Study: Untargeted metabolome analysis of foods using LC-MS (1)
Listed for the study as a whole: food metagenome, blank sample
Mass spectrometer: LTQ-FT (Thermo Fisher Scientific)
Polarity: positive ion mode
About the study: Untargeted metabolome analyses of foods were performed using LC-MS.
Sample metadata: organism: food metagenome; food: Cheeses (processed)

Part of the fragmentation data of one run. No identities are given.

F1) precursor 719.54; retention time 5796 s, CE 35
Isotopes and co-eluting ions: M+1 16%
m/z, RelativeIntensity (%)
575.503, 8
576.669, 21
577.580, 100
578.592, 71

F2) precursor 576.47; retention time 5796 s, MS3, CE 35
m/z, RelativeIntensity (%)
166.062, 12
174.936, 9
177.389, 35
178.926, 7
189.173, 8
190.385, 7
200.159, 19
213.020, 7
221.141, 8
228.356, 10
237.135, 15
239.098, 63
240.134, 29
245.340, 28
246.285, 81
256.225, 7
258.046, 13
263.290, 88
264.218, 46
265.250, 13
266.260, 12
276.204, 18
282.403, 12
292.999, 9
306.285, 15
314.150, 19
319.470, 100
320.430, 79
336.402, 8
338.135, 9
361.432, 12
476.464, 9
484.060, 8
501.600, 13
502.601, 55
520.649, 14

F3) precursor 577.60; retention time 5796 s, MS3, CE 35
m/z, RelativeIntensity (%)
163.233, 14
175.244, 42
176.212, 52
191.130, 32
203.992, 22
206.546, 36
207.289, 19
217.467, 16
221.272, 31
222.624, 31
237.288, 95
239.027, 76
240.084, 91
241.041, 21
242.275, 13
244.846, 41
245.595, 20
249.337, 37
251.241, 38
263.138, 100
264.269, 92
265.238, 45
267.148, 21
273.252, 43
274.533, 22
297.758, 12
298.433, 43
306.429, 14
319.521, 88
320.314, 39
337.466, 15
401.059, 30
404.580, 52
461.002, 28
502.270, 81
521.532, 12

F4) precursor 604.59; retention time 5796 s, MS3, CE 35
m/z, RelativeIntensity (%)
222.223, 7
239.220, 13
247.021, 14
264.182, 25
265.015, 89
266.356, 10
267.123, 16
320.253, 56
321.172, 24
339.182, 100
340.330, 28
409.636, 29
529.757, 16
530.729, 11
546.646, 15
586.559, 54

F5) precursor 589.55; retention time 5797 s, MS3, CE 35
m/z, RelativeIntensity (%)
173.095, 16
175.063, 35
177.180, 9
180.756, 15
191.352, 33
194.691, 30
201.272, 11
203.012, 12
205.319, 29
225.145, 15
227.189, 12
234.994, 19
245.198, 50
251.156, 30
252.674, 30
253.433, 52
261.376, 44
263.224, 100
265.318, 46
273.167, 24
277.168, 38
283.342, 19
290.360, 27
301.546, 29
313.641, 44
319.331, 70
321.201, 44
327.508, 21
352.920, 10
423.635, 28
515.694, 84
533.787, 9

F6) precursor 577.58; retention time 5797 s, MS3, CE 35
m/z, RelativeIntensity (%)
166.117, 33
222.295, 45
237.282, 53
241.185, 36
250.123, 35
265.566, 26
294.266, 64
319.628, 100
406.601, 67
559.513, 71

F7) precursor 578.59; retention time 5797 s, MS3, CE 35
m/z, RelativeIntensity (%)
238.293, 100
341.252, 65

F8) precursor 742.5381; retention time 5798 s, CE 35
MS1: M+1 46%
m/z, RelativeIntensity (%)
601.532, 100
602.649, 54

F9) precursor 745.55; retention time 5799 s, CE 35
m/z, RelativeIntensity (%)
602.523, 18
603.612, 25
604.679, 100

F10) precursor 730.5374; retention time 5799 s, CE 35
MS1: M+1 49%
m/z, RelativeIntensity (%)
575.492, 5
589.518, 100

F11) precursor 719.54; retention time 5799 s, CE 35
m/z, RelativeIntensity (%)
575.555, 5
577.469, 100
578.520, 7

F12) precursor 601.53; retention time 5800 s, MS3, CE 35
m/z, RelativeIntensity (%)
171.455, 10
175.130, 3
177.366, 2
191.212, 7
195.145, 4
203.347, 6
205.268, 10
206.829, 2
215.263, 5
229.163, 2
231.076, 3
237.207, 12
241.412, 7
243.213, 7
245.258, 21
247.157, 29
261.398, 3
263.270, 100
265.299, 96
319.379, 70
321.290, 14
323.514, 5
335.333, 6
337.488, 6
339.166, 2
347.308, 9
367.482, 3
401.474, 4
415.774, 4
417.602, 2
425.255, 3
491.179, 3
509.330, 32
527.447, 57
545.706, 15

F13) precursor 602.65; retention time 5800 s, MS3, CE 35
m/z, RelativeIntensity (%)
174.809, 22
176.177, 7
176.958, 7
186.149, 4
192.095, 8
194.919, 5
206.503, 16
214.109, 15
223.174, 5
235.315, 14
237.353, 6
245.438, 11
246.286, 13
247.220, 10
256.351, 14
263.275, 83
264.311, 20
265.332, 78
266.305, 77
267.877, 5
277.399, 16
283.258, 17
284.223, 6
317.366, 16
319.337, 39
320.294, 51
322.214, 4
324.265, 4
341.411, 9
356.255, 13
369.578, 8
491.881, 16
509.563, 10
510.505, 17
528.575, 100
546.602, 24

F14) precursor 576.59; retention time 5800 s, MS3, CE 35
m/z, RelativeIntensity (%)
165.231, 11
171.205, 8
172.239, 9
175.302, 9
180.373, 7
188.982, 9
192.951, 7
194.262, 8
203.043, 8
205.162, 9
221.209, 30
222.236, 9
222.966, 9
239.105, 100
240.069, 74
245.274, 13
246.245, 25
249.340, 14
263.273, 99
264.455, 70
273.265, 9
295.225, 9
302.267, 21
311.458, 12
313.399, 13
314.320, 11
319.345, 62
320.349, 62
431.547, 12
466.143, 8
483.750, 19
484.645, 48
502.509, 94
503.223, 14
519.986, 10
520.661, 11

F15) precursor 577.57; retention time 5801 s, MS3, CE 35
m/z, RelativeIntensity (%)
160.970, 21
165.123, 37
172.666, 6
175.874, 67
177.114, 8
181.025, 21
190.375, 16
192.105, 18
194.298, 14
195.165, 17
201.971, 7
204.106, 13
221.334, 13
237.216, 28
239.124, 17
240.159, 35
245.059, 10
247.233, 49
260.763, 6
263.317, 25
264.167, 100
265.301, 46
267.184, 17
297.181, 44
301.083, 16
315.528, 8
319.268, 18
320.417, 74
321.279, 33
483.366, 12
503.482, 78
520.667, 9

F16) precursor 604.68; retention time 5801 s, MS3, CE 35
m/z, RelativeIntensity (%)
172.094, 13
177.098, 9
189.096, 8
191.167, 7
192.044, 7
217.283, 13
218.185, 8
228.144, 31
231.016, 8
247.134, 36
263.368, 35
264.216, 46
265.286, 100
266.190, 89
267.601, 33
319.358, 35
322.566, 58
335.568, 7
339.491, 15
340.368, 16
348.537, 34
368.788, 24
384.251, 9
500.689, 10
510.812, 11
512.717, 18
529.683, 14

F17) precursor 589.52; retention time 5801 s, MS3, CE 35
m/z, RelativeIntensity (%)
175.531, 7
177.240, 46
208.939, 20
234.173, 27
235.337, 8
245.266, 46
251.449, 49
253.265, 24
263.463, 75
265.542, 11
313.503, 34
319.275, 67
321.528, 100
327.056, 28
327.681, 18
359.534, 34
403.668, 15
515.402, 54

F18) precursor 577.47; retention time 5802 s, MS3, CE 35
m/z, RelativeIntensity (%)
179.300, 17
237.510, 22
264.048, 21
265.177, 24
273.347, 41
296.483, 71
299.410, 36
320.486, 24
361.218, 100
397.355, 31
467.519, 32

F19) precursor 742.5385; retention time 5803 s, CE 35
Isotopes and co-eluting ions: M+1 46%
m/z, RelativeIntensity (%)
601.524, 100

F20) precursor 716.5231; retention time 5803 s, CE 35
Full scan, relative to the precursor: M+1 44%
m/z, RelativeIntensity (%)
575.527, 100

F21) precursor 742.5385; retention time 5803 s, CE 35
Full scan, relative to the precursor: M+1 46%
m/z, RelativeIntensity (%)
601.545, 100
602.541, 41

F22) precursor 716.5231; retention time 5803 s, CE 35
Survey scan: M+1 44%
m/z, RelativeIntensity (%)
575.500, 100
576.496, 11

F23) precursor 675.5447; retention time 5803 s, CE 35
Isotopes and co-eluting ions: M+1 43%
m/z, RelativeIntensity (%)
598.519, 7
624.882, 2
637.505, 5
657.464, 100

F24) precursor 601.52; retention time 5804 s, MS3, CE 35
m/z, RelativeIntensity (%)
175.041, 9
176.995, 9
184.962, 3
187.225, 8
189.107, 10
190.978, 2
193.198, 3
203.247, 2
205.061, 6
209.106, 3
215.242, 2
221.157, 4
223.088, 3
245.353, 27
247.303, 15
249.164, 5
263.249, 58
265.309, 100
273.397, 2
277.426, 4
285.100, 5
299.146, 2
301.439, 7
303.401, 3
317.403, 3
319.325, 42
321.455, 39
337.585, 2
339.305, 9
387.531, 4
443.520, 7
489.153, 4
509.443, 9
527.547, 38
541.876, 2
545.765, 8

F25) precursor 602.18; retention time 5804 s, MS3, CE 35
m/z, RelativeIntensity (%)
175.001, 10
177.054, 10
189.147, 7
191.336, 4
199.283, 5
203.137, 5
207.222, 7
213.395, 3
217.392, 3
219.150, 4
223.195, 6
225.237, 3
227.152, 8
243.091, 5
245.216, 13
247.203, 33
249.011, 3
251.098, 3
263.272, 65
265.216, 100
273.348, 8
275.169, 4
301.284, 7
303.212, 5
305.351, 4
319.408, 82
321.248, 17
323.643, 6
335.217, 4
337.142, 4
339.204, 8
471.925, 5
509.707, 12
527.669, 52
545.490, 18
583.769, 6

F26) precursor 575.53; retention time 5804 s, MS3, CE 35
m/z, RelativeIntensity (%)
163.236, 5
173.306, 3
175.142, 13
177.146, 5
179.093, 4
189.141, 9
195.256, 6
201.073, 8
203.257, 4
205.151, 3
213.154, 4
220.869, 5
221.674, 3
227.115, 2
235.102, 7
237.066, 11
239.058, 69
245.336, 13
247.396, 3
249.232, 19
261.338, 5
263.304, 100
265.310, 5
275.369, 10
283.234, 3
295.451, 5
297.348, 7
300.732, 5
301.368, 18
313.398, 24
319.453, 86
335.327, 11
455.742, 7
483.345, 7
501.572, 40
519.570, 9

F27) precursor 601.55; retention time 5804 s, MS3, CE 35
m/z, RelativeIntensity (%)
175.010, 5
177.125, 3
189.025, 4
204.925, 8
207.386, 6
209.241, 4
217.139, 5
221.221, 4
235.167, 12
245.170, 25
247.329, 10
249.275, 10
261.194, 6
263.366, 37
265.324, 100
283.325, 4
285.336, 8
291.679, 7
301.329, 20
303.175, 8
317.137, 4
319.399, 51
321.238, 8
337.337, 5
339.037, 13
370.210, 3
385.458, 6
390.865, 4
397.604, 4
413.212, 2
509.541, 20
527.490, 31
535.566, 3
545.323, 4
583.288, 4

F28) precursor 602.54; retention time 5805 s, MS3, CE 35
m/z, RelativeIntensity (%)
171.049, 5
179.955, 6
189.393, 8
191.286, 9
201.172, 8
203.527, 10
204.222, 5
227.312, 13
241.278, 6
246.149, 9
247.357, 55
248.442, 10
263.212, 39
264.131, 27
265.313, 100
266.289, 40
279.248, 5
283.094, 9
284.257, 5
289.380, 12
301.419, 16
319.346, 37
321.343, 6
322.304, 6
335.807, 10
336.985, 14
387.768, 9
400.311, 5
492.574, 5
510.667, 16
526.915, 11
527.560, 12
528.554, 23
545.356, 28
546.562, 15
565.766, 6

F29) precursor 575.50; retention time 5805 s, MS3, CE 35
m/z, RelativeIntensity (%)
163.171, 8
175.217, 13
177.025, 3
189.209, 5
195.106, 4
203.041, 6
205.363, 8
207.036, 7
213.093, 4
219.196, 4
221.203, 18
227.257, 4
237.254, 2
239.079, 79
243.392, 6
245.321, 37
249.226, 5
259.473, 4
261.233, 6
263.316, 88
265.344, 13
275.564, 3
291.396, 6
295.377, 3
297.503, 4
301.457, 13
313.470, 4
319.310, 100
330.653, 4
335.248, 2
361.301, 2
423.802, 3
465.495, 3
483.875, 5
501.482, 58
519.441, 19

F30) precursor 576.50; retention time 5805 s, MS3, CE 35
m/z, RelativeIntensity (%)
163.176, 5
171.113, 4
175.073, 17
177.118, 4
184.951, 4
187.100, 4
189.252, 7
191.104, 3
199.139, 9
203.342, 3
205.162, 5
207.103, 6
209.097, 4
219.285, 4
221.140, 8
233.512, 3
235.382, 6
239.036, 69
239.966, 4
245.249, 18
249.297, 6
261.443, 4
263.177, 100
276.909, 6
277.657, 4
297.261, 14
301.468, 6
313.243, 6
319.366, 85
335.070, 6
349.441, 3
385.629, 6
483.693, 10
501.612, 45
519.549, 24
557.598, 5

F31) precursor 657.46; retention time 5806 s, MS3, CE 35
m/z, RelativeIntensity (%)
250.459, 10
280.782, 8
318.055, 6
336.658, 7
392.296, 10
474.407, 57
598.435, 100
619.559, 4

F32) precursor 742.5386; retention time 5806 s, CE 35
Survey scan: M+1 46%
m/z, RelativeIntensity (%)
601.538, 100

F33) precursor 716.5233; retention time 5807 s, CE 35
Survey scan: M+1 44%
m/z, RelativeIntensity (%)
575.493, 100

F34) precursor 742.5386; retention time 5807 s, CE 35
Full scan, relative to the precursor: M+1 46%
m/z, RelativeIntensity (%)
601.531, 100
602.608, 24

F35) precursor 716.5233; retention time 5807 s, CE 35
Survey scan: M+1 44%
m/z, RelativeIntensity (%)
575.506, 100
576.534, 18

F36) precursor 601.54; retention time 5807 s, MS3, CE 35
m/z, RelativeIntensity (%)
171.242, 2
173.071, 2
175.006, 9
189.115, 2
191.310, 3
193.165, 7
199.124, 5
203.372, 6
219.236, 3
223.176, 4
227.212, 2
245.150, 23
247.264, 17
249.227, 6
255.137, 2
261.230, 4
263.285, 44
265.313, 100
277.223, 4
301.102, 8
319.336, 53
321.302, 30
323.053, 2
335.060, 4
339.363, 6
391.485, 4
415.408, 9
475.491, 7
509.593, 7
521.579, 2
527.555, 60
545.507, 11
565.781, 4
583.555, 3

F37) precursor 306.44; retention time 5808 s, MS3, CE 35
m/z, RelativeIntensity (%)
199.448, 100

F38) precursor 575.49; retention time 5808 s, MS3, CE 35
m/z, RelativeIntensity (%)
165.140, 3
169.023, 5
175.138, 25
177.267, 6
181.056, 5
185.137, 3
187.313, 8
189.203, 31
191.355, 5
193.131, 4
199.256, 5
203.313, 14
207.323, 9
215.008, 5
220.998, 4
235.183, 10
237.145, 2
239.128, 46
241.404, 3
245.305, 25
248.767, 9
263.295, 94
265.369, 5
277.220, 4
278.284, 4
281.263, 4
297.505, 5
307.099, 4
313.513, 6
319.360, 100
321.261, 4
334.931, 3
365.561, 3
387.578, 3
483.242, 16
501.469, 47

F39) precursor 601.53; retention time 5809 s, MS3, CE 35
m/z, RelativeIntensity (%)
171.141, 6
175.257, 5
177.314, 8
179.456, 11
184.934, 12
189.179, 7
201.173, 7
205.312, 10
245.189, 35
247.209, 22
257.297, 5
263.200, 76
265.320, 100
282.816, 8
285.213, 7
301.175, 20
319.327, 39
339.330, 29
385.338, 4
387.274, 9
399.673, 3
403.583, 7
411.394, 4
417.789, 5
509.473, 15
527.603, 36
545.618, 14

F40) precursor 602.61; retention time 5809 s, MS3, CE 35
m/z, RelativeIntensity (%)
175.246, 12
176.254, 6
188.914, 12
190.820, 16
197.010, 9
199.017, 9
203.028, 10
204.877, 6
221.053, 10
235.274, 11
245.404, 33
247.290, 13
261.381, 9
263.239, 85
264.284, 28
265.334, 100
266.237, 34
277.479, 7
278.139, 7
279.064, 9
305.320, 10
319.293, 82
320.348, 25
321.517, 18
323.444, 13
335.267, 16
339.673, 7
395.689, 7
417.730, 14
433.943, 8
446.755, 9
509.725, 8
527.114, 18
528.606, 7
545.720, 40
546.634, 10
